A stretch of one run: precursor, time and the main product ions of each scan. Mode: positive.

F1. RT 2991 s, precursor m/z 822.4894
'184.1933','8' '325.2135','5' '345.8524','8' '368.2551','7' '386.3201','18' '387.2733','7' '503.0233','7' '520.9146','8' '523.5990','25' '525.5270','9' '547.3901','7' '548.7707','12' '549.5958','41' '551.4910','84' '563.6387','20' '577.6204','8' '586.3926','32' '588.4896','6' '603.3622','27' '604.3344','100' '605.4495','27' '621.1185','5' '622.4224','12' '681.8076','5' '737.5255','6' '747.5487','6' '761.8428','5' '764.6567','7' '765.9304','6' '766.5521','22' '767.7095','5' '779.8059','5' '787.5953','9' '794.0173','7' '804.5864','31' '805.7207','10'

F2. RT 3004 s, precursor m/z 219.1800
'95.0501','3' '105.0458','5' '141.0017','26' '203.1450','3' '219.1763','100'

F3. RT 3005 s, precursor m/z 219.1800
'77.1076','4' '109.1341','7' '135.0989','33' '141.0841','100' '145.0938','6' '149.0871','8' '159.0489','31' '161.1420','9' '177.2249','17' '201.2189','52' '202.0396','9' '203.1330','11'

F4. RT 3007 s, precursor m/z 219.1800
'89.1183','8' '123.0879','8' '135.1511','15' '141.0869','100' '145.0433','11' '151.1093','7' '159.1012','6' '163.1715','19' '191.1064','5' '201.1957','32'

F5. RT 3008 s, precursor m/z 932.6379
'367.3163','18' '521.4846','12' '561.8421','15' '582.2285','10' '621.4574','23' '628.9151','9' '633.7311','8' '639.2795','13' '660.0123','14' '661.8451','36' '664.6870','17' '680.5883','12' '703.7692','45' '713.5669','65' '714.7064','71' '811.7178','25' '838.1188','24' '847.4058','20' '888.5546','15' '896.6520','38' '897.5372','30' '899.0409','10' '903.0774','60' '913.0238','33' '915.1610','100'

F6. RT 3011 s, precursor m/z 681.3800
'397.2780','5' '487.1261','4' '604.2614','4' '616.4509','5' '621.7463','41' '622.4625','100' '623.5007','16' '625.3893','9' '628.3510','10' '636.6814','4' '645.4766','5' '646.2741','18' '663.2383','28'

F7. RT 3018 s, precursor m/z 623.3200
'147.1182','6' '148.1216','3' '189.1651','2' '190.1686','1' '223.0541','1' '239.0490','1' '244.9993','5' '246.0029','1' '295.1118','2' '296.1155','2' '321.0313','2' '322.0358','1' '377.0955','3' '378.0975','3' '379.0998','2' '433.1580','16' '434.1612','30' '435.1638','14' '623.3228','100'

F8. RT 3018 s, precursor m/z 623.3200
'239.0430','3' '242.1862','3' '271.1521','5' '272.1997','4' '273.1913','5' '279.1236','4' '280.0950','3' '295.0994','3' '296.1178','3' '321.0507','4' '335.1293','3' '336.2317','5' '337.2358','4' '351.2206','3' '352.1989','4' '361.1073','6' '377.1035','7' '378.1082','8' '417.1853','45' '423.3567','12' '433.1663','39' '434.1676','67' '435.1646','21' '453.2219','3' '454.2479','5' '509.2073','5' '510.2078','20' '511.2433','19' '565.3473','3' '566.3363','22' '567.2991','54' '623.3146','100'

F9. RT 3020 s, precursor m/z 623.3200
'215.1998','4' '271.1743','6' '272.2055','7' '273.2342','5' '279.0582','5' '280.0755','5' '295.1446','5' '296.0731','4' '321.0229','5' '335.1622','6' '336.1953','8' '337.2451','6' '352.1614','7' '361.0368','11' '377.1076','11' '378.0840','11' '417.1625','64' '423.3468','15' '433.1588','60' '434.1480','100' '435.1298','28' '454.0836','8' '455.1345','5' '509.2027','6' '510.2020','29' '511.2220','30' '566.3147','40' '567.2761','77'

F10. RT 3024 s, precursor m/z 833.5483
'591.5702','8' '592.2864','100' '647.2587','9' '648.2618','92' '703.7622','8' '704.4060','32'

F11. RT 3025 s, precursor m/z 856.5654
'203.1796','24' '259.2733','25' '351.3246','40' '363.3662','19' '444.5186','19' '453.3745','14' '535.4126','13' '599.7299','83' '600.7953','21' '601.7656','13' '602.8402','12' '604.2327','13' '613.7323','18' '615.4619','12' '627.4228','12' '636.3712','12' '638.3207','22' '651.4929','21' '669.0089','13' '698.7039','14' '768.5986','15' '771.3984','14' '772.1062','14' '774.3580','18' '775.8330','20' '779.3721','32' '782.6239','14' '796.4773','37' '797.4841','15' '798.5942','17' '800.4951','35' '801.4918','56' '821.9690','15' '836.1781','14' '838.7944','42' '839.6605','100'

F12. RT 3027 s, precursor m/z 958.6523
'517.0077','30' '535.5104','17' '621.3829','23' '638.5393','28' '646.2000','25' '653.6545','32' '659.5769','6' '667.6672','16' '673.6586','11' '715.9601','24' '720.2816','9' '747.5430','24' '766.1720','41' '820.3152','65' '830.7012','18' '857.5920','23' '867.6212','21' '873.9457','38' '894.8802','27' '914.8735','9' '916.5168','24' '926.4626','12' '940.4878','56' '941.8162','100'

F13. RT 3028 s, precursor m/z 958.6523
'304.0905','10' '309.2499','23' '337.0540','10' '411.2377','66' '439.1065','57' '484.4177','17' '496.2083','47' '568.2964','38' '592.5503','32' '621.3751','100' '659.5565','20' '660.2250','28' '675.4063','30' '687.8311','19' '723.7098','59' '730.8340','18' '751.2791','50' '764.4911','16' '788.6779','50' '794.9039','34' '856.4258','36' '873.6729','39' '876.8430','36' '880.0632','26' '884.8022','12' '892.8779','21' '896.8710','37' '900.6796','34' '923.6069','22' '932.6395','34' '940.7010','90' '941.7776','98'

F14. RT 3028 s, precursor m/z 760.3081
'184.0749','47' '314.3079','90' '508.0240','4' '760.3080','100'

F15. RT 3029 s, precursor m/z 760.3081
'184.0908','63' '314.3033','100' '315.3718','14' '508.1057','33' '715.4695','79'

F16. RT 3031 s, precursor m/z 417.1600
'117.0110','20' '147.0218','7' '147.1180','5' '159.0220','1' '165.0325','7' '189.1649','1' '210.9935','3' '215.0852','1' '215.1450','1' '229.0043','8' '271.2079','1' '279.1168','2' '305.0366','4' '331.0893','2' '353.1903','1' '361.0996','14' '387.1523','3' '417.1624','100'

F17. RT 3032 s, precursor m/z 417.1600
'147.0018','5' '164.9536','5' '279.1484','6' '305.0322','13' '335.2038','10' '361.1109','100' '387.1895','8'

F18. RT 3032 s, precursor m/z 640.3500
'185.1559','8' '205.2447','9' '331.1314','20' '332.1361','16' '363.0866','7' '374.9619','9' '377.0912','10' '387.1952','29' '388.1986','34' '433.1588','32' '434.1600','59' '466.3340','9' '466.4947','7' '474.8232','8' '528.1938','28' '583.2554','26' '584.2592','100' '588.4523','7' '614.7661','8'

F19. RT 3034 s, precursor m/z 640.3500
'433.1683','13' '434.1865','17' '583.2691','12' '584.2786','58' '585.3380','5' '622.4248','15' '623.3922','100'

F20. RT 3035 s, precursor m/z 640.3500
'387.2843','4' '433.1768','13' '434.2044','29' '577.6036','6' '583.3893','10' '584.2998','46' '585.3155','7' '622.4476','12' '623.3823','100'

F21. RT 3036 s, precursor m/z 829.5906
'203.1772','8' '219.1253','100' '610.5854','4' '728.4620','6' '766.6543','5' '769.4791','6' '784.5306','10'

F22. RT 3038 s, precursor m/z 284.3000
'102.1039','5' '136.1476','5' '158.1476','11' '172.1803','4' '249.1914','50' '256.2972','4' '266.2611','33' '267.2125','100'

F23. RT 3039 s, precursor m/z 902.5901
'336.1575','8' '470.5508','5' '534.3176','7' '550.1455','7' '577.7717','12' '601.5875','7' '603.5902','100' '604.7064','7' '621.5802','7' '629.5426','4' '632.4567','6' '760.5822','10' '763.8350','4' '773.5312','4' '782.6182','5' '806.6915','5' '839.7703','8' '857.7330','5' '860.4709','8' '884.4861','8' '885.5961','61' '887.5245','4'

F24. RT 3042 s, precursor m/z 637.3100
'393.0898','7' '525.1846','21' '581.2482','100' '637.3100','33'

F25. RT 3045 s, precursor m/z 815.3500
'194.9737','100' '203.1543','6' '219.1609','65' '233.1103','17' '552.4086','6' '770.5389','10' '780.5409','35' '797.7820','10' '798.6757','14'

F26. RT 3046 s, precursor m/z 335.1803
'205.0520','6' '213.1508','7' '215.0941','8' '223.0167','25' '243.1559','47' '271.1727','46' '277.0989','10' '279.0822','100' '281.1874','7' '317.3382','5'

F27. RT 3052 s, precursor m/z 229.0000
'83.1125','6' '146.9742','100' '164.9938','51' '198.9507','6' '210.9642','25'

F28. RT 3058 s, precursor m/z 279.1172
'149.0838','6' '159.0310','9' '187.1360','24' '193.0665','8' '205.0273','20' '215.1118','72' '221.0510','8' '223.0084','100' '225.0606','8' '261.1712','11'

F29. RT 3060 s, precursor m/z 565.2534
'271.1631','10' '279.0481','5' '281.3075','5' '309.2972','5' '335.1786','17' '453.1817','7' '509.2074','100'

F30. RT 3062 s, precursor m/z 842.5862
'274.8300','33' '309.3004','36' '339.4072','40' '387.3364','28' '406.2423','47' '438.0029','23' '519.8447','32' '521.4250','32' '535.5497','28' '547.8689','27' '599.1764','26' '633.2000','23' '636.1530','31' '642.5593','22' '653.9039','47' '701.7598','75' '715.4257','23' '722.7982','22' '733.7626','32' '737.6069','36' '767.0991','83' '779.6229','25' '781.4399','42' '784.2972','51' '785.4414','73' '786.5608','58' '787.5073','61' '789.1686','28' '806.7151','58' '807.5126','57' '808.1704','26' '823.1960','31' '824.4460','100' '825.1625','29' '826.2429','27' '832.6772','26'

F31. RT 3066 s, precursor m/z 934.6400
'259.1547','12' '281.2767','15' '364.3384','16' '367.2763','12' '447.3669','26' '484.9277','20' '519.4021','18' '530.3253','12' '549.6693','62' '596.3497','13' '601.6249','12' '622.5388','14' '623.3120','48' '625.0277','11' '630.9630','18' '648.4689','12' '656.4597','16' '661.6899','12' '662.4500','25' '663.7615','89' '670.7941','26' '677.8881','25' '685.1254','10' '686.0640','13' '724.5417','17' '735.8796','13' '811.8989','16' '834.6807','21' '872.7114','19' '873.6326','34' '877.4607','22' '887.4822','15' '899.5739','38' '916.8649','24' '917.6973','100' '925.5652','31'

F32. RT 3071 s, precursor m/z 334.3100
'215.2375','4' '223.2431','15' '243.2251','14' '249.2428','4' '255.1522','5' '261.1458','6' '277.2296','16' '279.0749','100' '279.7271','6' '283.2750','7' '317.3309','5'

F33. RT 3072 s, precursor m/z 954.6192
'309.3000','18' '405.0670','14' '430.2857','22' '480.4002','14' '520.5275','17' '548.4261','23' '576.4226','30' '602.6631','14' '631.1553','27' '638.5282','32' '660.4399','17' '666.4442','32' '670.6117','17' '672.4805','33' '677.7329','16' '680.4620','21' '685.8807','22' '705.5787','16' '737.4325','34' '783.0620','25' '826.0221','55' '831.5544','47' '862.1985','16' '866.8933','28' '886.3494','25' '897.4812','21' '898.3734','100' '899.2896','46' '906.8102','15' '911.5022','45' '914.9780','24' '918.8422','17' '919.7361','21' '927.8948','29' '937.4169','58' '938.1313','26'

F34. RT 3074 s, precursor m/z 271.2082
'158.1554','12' '159.0819','1' '159.1590','2' '215.1452','2' '271.2082','100'

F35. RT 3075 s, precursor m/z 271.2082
'117.1380','4' '121.0983','6' '158.1447','32' '159.1042','78' '187.1759','8' '199.1423','4' '213.1982','6' '215.0881','100' '215.7762','6' '253.1789','9'

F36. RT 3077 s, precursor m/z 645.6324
'334.2659','100' '334.9169','5' '600.5723','5' '627.5449','7' '628.5102','5'

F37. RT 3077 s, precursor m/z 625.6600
'117.0109','52' '129.1043','10' '229.1059','11' '244.1810','11' '272.2119','16' '273.2152','14' '305.7332','10' '312.3287','66' '313.3322','100' '314.3351','49' '365.3911','10' '374.6968','10' '417.1611','23' '418.1702','22' '419.1728','18' '435.1634','30' '436.1635','40' '437.1688','29' '469.7546','9' '512.2020','19' '513.2521','34' '569.3207','30' '592.3782','9' '621.3613','13'

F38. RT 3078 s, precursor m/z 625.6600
'312.3718','54' '313.3432','100' '314.3232','54' '418.2083','5' '419.1424','5' '568.1682','4' '569.3264','10'

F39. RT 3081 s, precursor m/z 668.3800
'223.0538','4' '272.2118','4' '279.1169','6' '280.1201','6' '336.1831','5' '434.1606','5' '435.1625','5' '454.1294','7' '455.1328','7' '510.1932','19' '511.1954','30' '567.2597','10' '622.3197','12' '623.3226','100'

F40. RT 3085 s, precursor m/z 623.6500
'117.0111','8' '160.0859','4' '214.1680','4' '215.1455','9' '216.1483','8' '223.0531','6' '224.0567','5' '271.2078','16' '272.2108','18' '273.2144','12' '279.1170','13' '280.1205','15' '281.1210','7' '312.3286','100' '335.1796','10' '336.1827','16' '337.1871','14' '361.1006','11' '387.1540','6' '417.1623','23' '433.1591','7' '434.1611','21' '435.1632','20' '454.1274','10' '455.1336','13' '509.1937','5' '510.1920','28' '511.1948','55' '567.2592','16' '621.3019','5'

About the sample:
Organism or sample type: Mus musculus
Instrument: LTQ Orbitrap Velos
Preparation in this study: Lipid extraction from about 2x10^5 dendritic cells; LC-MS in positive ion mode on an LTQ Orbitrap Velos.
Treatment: mock inoculum
Material: dendritic cells
Time: 24 h
Method: lipidomics, positive mode, LTQ Orbitrap Velos
Study: Mouse dendritic cell lipidome response to wild-type West Nile virus (WNV-NY)
MassIVE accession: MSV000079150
